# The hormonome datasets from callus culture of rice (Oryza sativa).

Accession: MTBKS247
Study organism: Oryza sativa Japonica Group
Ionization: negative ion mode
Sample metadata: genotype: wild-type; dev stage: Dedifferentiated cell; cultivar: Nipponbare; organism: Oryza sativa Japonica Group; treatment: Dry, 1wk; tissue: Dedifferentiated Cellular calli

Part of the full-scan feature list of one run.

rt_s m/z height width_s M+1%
1028 333.023 1.6e3 4 -
1029 333.219 2.4e3 11 -
1029 333.147 7.2e3 17 -
1031 331.104 4.3e3 18 -
1032 331.204 4.7e3 12 -
1032 331.168 4.4e3 18 -
1036 333.111 1.6e3 3 -
1036 331.249 1.4e5 5 -
1037 333.256 4.2e3 7 -
1041 331.131 4.3e3 15 -
1041 331.266 7.6e3 3 -
1042 333.207 4.8e3 9 -
1043 333.111 1.6e3 3 -
1043 331.000 1.8e4 30 -
1045 331.266 1.1e4 2 -
1046 333.031 4.8e3 8 -
1046 333.099 1.4e3 3 -
1047 331.214 2.2e5 7 -
1050 333.245 6.3e4 12 -
1050 331.240 8.4e6 11 -
1052 333.138 4.2e4 10 -
1052 333.156 9.8e3 46 -
1053 331.141 2.7e4 10 -
1053 333.192 7.8e4 8 -
1055 331.160 2.0e4 5 -
1056 331.122 5.8e3 4 -
1057 333.077 1.6e4 10 -
1058 331.203 5.0e3 2 -
1059 333.120 4.6e3 36 -
1060 331.062 1.3e4 9 -
1060 333.099 3.2e3 8 -
1061 331.256 2.2e4 8 -
1061 331.000 1.6e4 58 -
1061 331.266 9.3e3 3 -
1061 333.147 2.4e3 5 -
1061 331.260 3.0e4 8 -
1062 331.223 2.4e4 5 -
1063 333.208 5.4e3 10 -
1065 333.229 2.2e3 12 -
1066 331.193 2.8e3 2 -
1068 331.152 7.7e3 6 -
1069 331.266 4.8e3 3 -
1069 331.223 1.3e4 2 -
1071 331.266 5.6e3 2 -
1072 331.177 1.1e5 15 -
1074 331.168 4.7e3 5 -
1074 331.132 2.5e3 3 -
1076 331.213 1.1e5 24 -
1077 333.219 3.6e3 6 -
1078 333.078 2.1e4 9 -
1080 331.062 2.1e4 9 -
1080 333.168 1.7e6 8 -
1080 331.104 4.9e3 31 -
1081 333.120 5.4e3 4 -
1083 331.132 2.5e3 4 -
1083 331.192 3.5e3 12 -
1088 333.219 3.4e3 19 -
1089 333.284 1.8e3 4 -
1091 333.256 5.4e3 7 -
1091 331.249 2.0e5 7 -
1091 333.208 2.8e4 7 -
1096 333.183 3.4e3 22 -
1096 331.123 2.3e4 9 -
1097 333.050 1.6e3 5 -
1100 333.156 7.7e3 24 -
1100 333.076 2.7e3 9 -
1101 331.156 1.3e4 11 -
1101 333.256 1.4e3 3 -
1101 331.204 6.3e3 13 -
1103 331.062 1.6e3 5 -
1104 333.229 4.7e3 17 -
1106 330.984 1.3e3 2 -
1107 331.131 2.5e3 5 -
1108 333.111 1.4e3 3 -
1108 331.192 2.4e3 2 -
1110 333.219 1.8e3 2 -
1112 322.130 4.9e4 6 -
1114 328.201 4.6e3 6 -
1114 322.071 1.2e3 3 -
1114 328.149 2.8e3 5 -
1115 328.196 2.0e3 4 -
1115 322.213 1.5e3 2 -
1117 328.186 1.9e4 11 -
1119 322.138 1.5e3 3 -
1119 328.196 1.6e3 2 -
1120 328.177 8.3e3 16 -
1120 328.248 1.5e3 2 -
1121 328.122 3.2e3 10 -
1122 328.149 1.9e3 4 -
1124 322.138 1.5e3 4 -
1124 328.248 2.1e3 4 -
1127 322.130 3.3e4 8 -
1128 328.140 5.8e3 14 -
1128 328.149 3.1e3 2 -
1128 328.168 1.6e3 2 -
1129 328.196 1.8e3 2 -
1136 322.188 4.0e3 9 -
1136 322.094 1.4e3 2 -
1136 328.242 2.8e3 3 -
1136 328.157 2.3e3 5 -
